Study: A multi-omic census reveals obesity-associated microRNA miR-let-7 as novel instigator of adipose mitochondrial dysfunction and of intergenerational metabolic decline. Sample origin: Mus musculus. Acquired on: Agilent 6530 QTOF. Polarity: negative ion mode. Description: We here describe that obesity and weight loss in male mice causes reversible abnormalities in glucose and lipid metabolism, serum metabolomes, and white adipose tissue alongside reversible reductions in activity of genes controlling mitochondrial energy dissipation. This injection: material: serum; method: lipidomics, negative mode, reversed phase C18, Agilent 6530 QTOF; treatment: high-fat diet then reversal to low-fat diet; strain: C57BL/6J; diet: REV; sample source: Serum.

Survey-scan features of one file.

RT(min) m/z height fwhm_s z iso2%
1.47 538.349 1.3e3 8 - -
1.47 359.000 1.2e3 9 - -
1.47 397.233 1.2e3 4 - -
1.48 203.026 1.2e3 7 - -
1.48 337.228 1.1e3 5 - -
1.48 454.267 2.7e3 8 - -
1.48 536.264 2.2e3 6 - -
1.48 171.096 1.5e3 2 - -
1.49 430.157 1.3e3 23 - -
1.50 223.175 1.5e3 2 - -
1.51 499.310 1.3e3 8 - -
1.52 309.180 2.6e3 5 - -
1.53 171.099 1.3e3 2 - -
1.53 512.364 1.4e3 5 - -
1.54 389.193 3.3e3 7 - -
1.54 471.197 2.0e3 6 - -
1.55 219.003 1.7e3 41 - -
1.55 358.998 1.3e3 3 - -
1.56 455.283 1.4e3 6 - -
1.57 337.217 1.3e3 6 - -
1.57 371.222 1.3e3 7 - -
1.58 195.087 1.4e3 6 - -
1.59 113.990 2.1e3 91 - -
1.59 138.021 1.4e3 5 - -
1.59 146.976 1.3e3 13 - -
1.60 436.282 1.9e3 7 - -
1.60 538.999 1.5e3 29 - -
1.60 132.868 1.3e3 26 - -
1.61 217.122 2.4e3 6 - -
1.61 226.978 1.1e3 4 - -
1.62 331.189 2.9e3 6 1 -
1.62 585.345 2.5e3 12 1 -
1.62 337.225 1.5e3 3 - -
1.64 566.382 2.1e3 7 1 -
1.64 283.169 1.4e3 8 - -
1.65 225.307 1.7e3 6 - -
1.65 382.294 1.6e3 3 - -
1.66 376.103 1.8e3 24 - -
1.67 585.351 2.2e3 8 - -
1.67 541.319 2.0e3 18 1 -
1.67 379.247 1.7e3 8 - -
1.67 422.145 1.6e3 17 - -
1.67 134.866 1.4e3 26 - -
1.67 594.374 1.3e3 9 - -
1.67 667.351 1.1e3 5 - -
1.67 213.186 1.7e3 12 - -
1.67 223.141 1.3e3 4 - -
1.67 335.037 1.3e3 12 - -
1.67 454.117 1.2e3 14 - -
1.69 311.171 1.3e3 19 - -
1.69 709.021 1.1e3 17 - -
1.70 423.147 1.5e3 25 - -
1.70 339.227 1.5e3 7 - -
1.71 233.028 2.3e3 47 - -
1.71 353.202 2.0e3 7 - -
1.72 292.026 1.5e3 10 - -
1.72 500.177 1.3e3 34 - -
1.72 171.096 1.3e3 5 - -
1.73 61.990 3.2e3 25 - -
1.73 627.018 1.9e3 24 - -
1.73 551.032 1.5e3 25 - -
1.73 195.084 1.3e3 8 - -
1.74 158.938 1.6e3 26 - -
1.75 217.122 2.3e3 4 - -
1.75 983.011 1.5e3 26 - -
1.75 397.228 1.4e3 20 - -
1.75 687.406 1.3e3 6 1 -
1.76 174.003 2.7e3 23 - -
1.76 197.964 2.1e3 18 - -
1.76 423.272 1.7e3 7 - -
1.76 277.186 1.5e3 10 - -
1.76 407.314 1.3e3 6 - -
1.77 276.993 2.4e3 28 - -
1.77 305.217 1.7e3 48 - -
1.77 219.006 1.4e3 4 - -
1.78 687.411 1.1e3 5 - -
1.81 195.082 1.7e3 5 - -
1.81 359.000 1.4e3 20 - -
1.82 223.139 1.3e3 3 - -
1.82 430.157 1.2e3 23 - -
1.82 306.027 1.8e3 17 - -
1.83 221.024 2.7e3 8 - -
1.83 910.390 1.5e3 14 - -
1.83 375.180 1.4e3 28 - -
1.83 561.340 1.3e3 9 - -
1.84 762.356 1.2e3 10 1 -
1.85 475.211 2.8e3 15 1 -
1.85 612.385 1.9e3 9 - -
1.85 212.101 1.1e3 12 - -
1.86 275.201 3.1e3 7 - -
1.86 822.369 3.1e3 10 - -
1.86 225.005 3.0e3 27 - -
1.86 828.387 2.7e3 12 1 -
1.86 642.396 2.7e3 4 - -
1.86 301.006 2.5e3 12 - -
1.86 463.291 1.9e3 6 - -
1.86 1647.987 1.8e3 18 - -
1.86 181.011 1.5e3 14 - -
1.86 233.026 1.4e3 3 - -
1.86 640.343 1.4e3 13 - -
1.86 352.213 1.3e3 21 - -
1.87 358.296 3.5e3 6 1 -
1.87 400.147 3.2e3 112 - -
1.87 904.372 2.2e3 12 - -
1.87 568.359 1.9e3 8 - -
1.87 283.034 1.7e3 22 - -
1.87 1263.727 1.2e3 6 1 -
1.87 1629.103 1.1e3 5 1 53
1.87 747.388 2.5e3 11 - -
1.87 1269.747 2.0e3 7 1 40
1.87 303.000 1.7e3 5 - -
1.87 1351.747 1.2e3 8 1 -
1.88 463.286 1.6e3 11 - -
1.88 240.975 1.4e3 25 - -
1.88 823.371 1.3e3 10 - -
1.88 183.006 1.3e3 6 - -
1.89 292.032 2.0e3 10 - -
1.89 269.091 1.4e3 12 - -
1.89 179.014 1.3e3 20 - -
1.89 203.030 1.3e3 22 - -
1.90 643.389 2.0e3 11 - -
1.90 172.030 1.6e3 4 - -
1.90 138.023 1.4e3 4 - -
1.90 171.135 1.3e3 12 - -
1.90 419.255 1.2e3 12 - -
1.91 155.005 2.2e3 11 - -
1.91 337.234 1.3e3 9 - -
1.91 333.205 2.4e3 6 1 -
1.91 253.032 1.9e3 36 - -
1.91 462.365 1.3e3 6 - -
1.92 511.361 2.0e3 8 - -
1.92 292.029 1.7e3 7 - -
1.93 461.293 2.2e3 5 - -
1.94 255.013 1.4e3 20 - -
1.96 335.035 1.6e3 22 - -
1.96 219.003 1.4e3 3 - -
1.96 223.141 1.4e3 5 - -
1.96 497.294 1.4e3 15 - -
1.96 381.208 2.9e3 6 - -
1.96 219.006 1.3e3 3 - -
1.97 309.179 2.5e3 8 - -
1.97 373.011 1.6e3 34 - -
1.98 341.112 2.9e3 59 - -
1.98 209.007 1.2e3 15 - -
1.99 221.021 2.2e3 5 - -
2.00 454.121 1.3e3 7 - -
2.01 239.202 2.6e3 13 - -
2.01 401.135 2.0e3 47 - -
2.02 629.191 1.2e3 7 - -
2.03 197.051 1.8e3 74 - -
2.04 113.073 2.9e3 49 - -
2.04 500.175 1.2e3 19 - -
2.05 155.001 1.8e3 13 - -
2.05 221.018 1.7e3 3 - -
2.06 217.122 2.2e3 12 - -
2.06 423.147 1.8e3 12 - -
2.06 421.259 1.2e3 6 - -
2.06 118.971 1.2e3 22 - -
2.06 431.174 1.2e3 5 - -
2.06 277.191 1.1e3 3 - -
2.07 690.396 1.2e3 10 - -
2.07 283.036 1.2e3 5 - -
2.08 101.003 2.3e3 60 - -
2.08 195.085 1.6e3 6 - -
2.11 283.035 1.8e3 18 - -
2.11 311.197 1.3e3 4 - -
2.11 631.198 2.4e3 7 1 -
2.11 312.180 2.2e3 9 1 -
2.11 549.197 2.1e3 7 1 -
2.11 325.183 1.7e3 10 - -
2.11 559.395 1.7e3 4 1 -
2.11 641.398 1.3e3 5 1 -
2.12 385.191 3.6e3 7 1 -
2.12 467.194 3.3e3 6 1 -
2.12 363.177 2.8e3 8 - -
2.12 374.994 2.6e3 88 1 -
2.12 209.006 1.2e3 13 - -
2.12 723.403 1.2e3 5 - -
2.13 555.214 2.8e3 7 1 -
2.13 339.214 1.9e3 9 - -
2.13 353.201 1.8e3 8 - -
2.13 637.216 1.6e3 7 - -
2.13 477.390 1.6e3 5 - -
2.13 599.361 1.5e3 8 1 -
2.13 358.999 1.4e3 15 - -
2.13 333.206 1.3e3 9 - -
2.13 282.252 1.3e3 49 - -
2.14 474.215 1.4e3 8 - -
2.14 234.979 1.2e3 4 - -
2.14 253.139 1.2e3 16 - -
2.14 713.203 1.2e3 8 - -
2.15 276.993 2.6e3 62 - -
2.15 482.152 1.4e3 65 - -
2.15 385.315 1.3e3 9 - -
2.15 382.013 1.1e3 12 - -
2.16 389.289 3.5e3 37 - -
2.17 401.134 2.1e3 35 - -
2.17 456.996 1.8e3 86 - -
2.19 292.032 1.3e3 8 - -
2.20 422.142 1.7e3 4 - -
2.21 291.203 1.5e3 19 - -
2.22 197.964 2.5e3 46 - -
2.22 221.018 1.7e3 6 - -
2.22 477.306 1.3e3 4 1 -
2.23 337.225 1.4e3 11 - -
2.23 335.035 1.3e3 17 - -
2.24 299.260 3.2e3 7 1 -
2.25 195.084 1.5e3 8 - -
2.26 221.014 1.5e3 5 - -
2.26 381.255 1.3e3 3 1 -
2.27 197.053 1.5e3 5 - -
2.28 146.972 1.3e3 8 - -
2.28 435.212 1.2e3 3 - -
2.28 703.003 1.2e3 28 - -
2.29 61.990 3.2e3 31 - -
2.29 627.018 1.9e3 26 - -
2.30 523.228 2.0e3 6 1 -
2.30 413.195 1.3e3 8 - -
2.30 605.232 1.2e3 7 - -
2.31 219.006 1.7e3 45 - -
2.31 435.207 1.4e3 7 - -
2.31 517.211 1.3e3 8 - -
2.31 511.363 1.3e3 9 - -
2.32 309.185 3.2e3 3 - -
2.32 138.021 1.7e3 30 - -
2.34 555.338 1.3e3 13 1 52
2.35 217.122 2.3e3 9 - -
2.35 203.029 1.2e3 23 - -
2.35 216.934 1.5e3 3 - -
2.36 174.003 2.9e3 54 - -
2.36 383.222 2.6e3 11 1 -
2.36 388.029 1.1e3 10 - -
2.37 309.181 2.7e3 4 - -
2.37 311.172 1.9e3 7 - -
2.37 422.145 1.8e3 10 - -
2.37 265.215 1.7e3 7 - -
2.37 101.006 1.7e3 3 - -
2.38 423.143 1.4e3 3 - -
2.38 632.359 1.2e3 9 - -
2.40 553.420 1.6e3 7 - -
2.40 745.235 1.2e3 15 - -
2.40 722.502 1.1e3 7 1 -
2.41 421.163 2.1e3 3 - -
2.41 375.192 1.3e3 2 - -
2.41 234.976 1.3e3 21 - -
2.42 447.233 2.0e3 6 - -
2.42 597.395 1.8e3 10 1 -
2.42 651.200 1.3e3 10 - -
2.42 733.202 1.3e3 10 - -
2.43 311.175 3.3e3 9 1 -
2.43 349.208 3.2e3 8 1 -
2.43 395.239 2.3e3 8 - -
2.43 739.218 1.9e3 12 - -
2.43 515.204 1.7e3 7 - -
2.43 300.013 1.3e3 7 - -
2.43 970.636 1.1e3 5 - -
2.43 403.124 1.1e3 26 - -
2.44 605.409 3.3e3 5 1 -
2.44 851.420 3.2e3 6 1 20
2.44 1045.621 1.9e3 5 1 35
2.44 823.512 1.8e3 5 1 -
2.44 171.100 1.5e3 9 - -
2.44 933.427 1.5e3 3 1 -
2.44 422.135 1.5e3 3 - -
2.44 485.211 1.5e3 12 - -
2.44 806.631 1.4e3 6 1 -
2.44 475.200 1.3e3 4 - -
2.44 635.422 1.3e3 8 - -
2.44 433.202 3.2e3 6 1 -
2.44 887.632 2.9e3 5 1 24
2.44 663.232 2.6e3 10 - -
2.44 1174.220 2.5e3 9 1 -
2.44 594.350 2.4e3 6 1 -
2.44 376.102 2.1e3 53 - -
2.44 403.205 1.9e3 10 - -
2.44 857.436 1.9e3 7 1 -
2.44 477.238 1.9e3 4 - -
2.44 881.614 1.7e3 5 1 -
2.44 375.186 1.4e3 3 - -
2.44 551.288 1.3e3 11 - -
2.44 449.154 1.1e3 13 - -
2.45 577.318 2.6e3 8 - -
2.45 576.217 2.0e3 7 - -
2.45 352.208 2.0e3 10 - -
2.45 523.258 1.9e3 7 - -
2.45 969.634 1.9e3 6 - -
2.45 963.617 1.8e3 5 1 -
2.45 420.206 1.6e3 8 - -
2.45 933.422 1.5e3 5 1 -
2.45 553.201 1.5e3 10 - -
2.45 569.197 1.4e3 6 - -
2.45 627.401 1.3e3 6 1 -
2.45 393.180 1.3e3 8 - -
2.45 347.149 1.1e3 9 - -
2.45 358.995 1.1e3 4 - -
2.46 391.260 3.5e3 7 1 -
2.46 471.196 2.6e3 9 1 -
2.46 805.629 2.3e3 6 - -
2.46 325.213 1.9e3 4 - -
2.46 742.511 1.9e3 6 - -
2.46 155.003 1.9e3 11 - -
2.46 711.315 1.4e3 11 - -
2.46 486.236 1.1e3 6 - -
2.46 609.508 1.1e3 5 1 -
2.47 550.285 3.4e3 9 - -
2.47 321.206 2.8e3 10 1 -
2.47 629.313 2.5e3 8 - -
2.47 821.223 1.6e3 13 - -
2.47 313.174 1.2e3 10 - -
2.48 578.328 1.2e3 9 - -
2.49 639.402 2.6e3 10 1 -
2.49 195.082 1.4e3 10 - -
2.49 291.199 2.0e3 15 - -
2.49 464.313 1.3e3 8 - -
2.49 431.171 1.2e3 7 - -
2.49 317.232 1.2e3 7 - -
2.50 283.036 1.3e3 6 - -
2.51 393.258 1.4e3 10 - -
2.52 359.001 1.3e3 24 - -
2.53 655.421 3.0e3 6 1 -
2.54 225.005 1.9e3 10 - -
2.54 381.230 1.2e3 9 - -
2.55 422.142 1.8e3 20 - -
2.57 155.001 1.7e3 13 - -
2.58 545.016 2.5e3 17 - -
2.59 423.149 1.8e3 18 - -
2.59 373.017 1.2e3 4 - -
2.59 134.866 1.1e3 17 - -
2.59 307.228 2.7e3 6 - -
2.61 291.205 1.7e3 5 - -
2.61 621.001 1.5e3 16 - -
2.61 588.331 1.2e3 5 1 -
2.61 253.031 1.1e3 3 - -
2.62 217.122 2.0e3 7 - -
2.62 146.974 1.2e3 16 - -
2.62 444.333 1.2e3 5 - -
2.62 101.935 1.1e3 15 - -
2.63 405.222 1.3e3 7 - -
2.64 549.320 1.3e3 7 - -
2.64 309.178 3.6e3 16 - -
2.64 323.220 3.0e3 7 1 -
2.64 468.322 1.8e3 7 - -
2.66 703.005 1.5e3 14 - -
2.68 277.211 2.5e3 3 - -
2.68 130.945 1.4e3 16 - -
2.68 475.215 1.4e3 5 - -
2.68 561.324 1.3e3 4 - -
2.69 195.085 1.4e3 9 - -
2.69 633.032 1.2e3 5 - -
2.69 225.008 1.8e3 11 - -
2.69 233.029 1.7e3 18 - -
2.69 709.021 1.3e3 14 - -
2.70 551.033 1.9e3 16 - -
2.70 158.938 1.4e3 15 - -
2.70 561.330 1.1e3 2 - -
2.71 627.018 2.2e3 15 - -
2.71 367.285 1.8e3 10 - -
2.71 671.267 1.8e3 5 1 41
2.72 469.029 3.1e3 20 - -
2.73 734.502 3.4e3 5 1 -
2.73 803.527 1.5e3 3 1 -
2.73 381.233 1.5e3 12 - -
2.73 773.478 1.2e3 10 - -
2.73 373.011 1.2e3 3 - -
2.73 448.177 1.2e3 3 - -
2.74 217.162 1.2e3 11 - -
2.75 523.361 1.4e3 6 - -
2.75 778.525 1.2e3 4 1 -
2.76 291.201 2.0e3 12 - -
2.76 915.530 1.2e3 3 - -
2.77 909.466 1.5e3 7 - -
2.77 668.410 1.2e3 3 - -
2.77 771.251 1.2e3 9 - -
2.77 511.230 1.1e3 5 - -
2.77 297.242 1.1e3 10 - -
2.78 689.249 2.4e3 8 1 -
2.78 473.268 1.8e3 9 - -
2.78 765.232 1.8e3 8 1 -
2.78 416.216 1.8e3 3 - -
2.78 822.483 1.6e3 3 - -
2.78 429.225 1.6e3 7 - -
2.78 358.997 1.2e3 9 - -
2.78 683.231 3.4e3 7 1 -
2.78 497.219 2.9e3 5 - -
2.78 421.251 2.7e3 7 1 -
2.78 347.220 2.5e3 7 - -
2.78 883.677 2.5e3 4 1 26
2.78 965.677 2.4e3 4 1 34
2.78 620.367 2.3e3 6 - -
2.78 362.394 2.0e3 3 - -
2.78 503.254 1.8e3 7 - -
2.78 1047.678 1.5e3 5 1 -
2.78 579.217 1.4e3 4 - -
2.78 872.494 1.2e3 5 - -
2.78 294.180 1.1e3 44 - -
2.79 1038.738 3.0e3 4 1 30
2.79 412.213 2.8e3 6 - -
2.79 657.440 2.5e3 4 1 -
2.79 1200.234 2.3e3 5 1 -
2.79 903.453 2.2e3 6 1 29
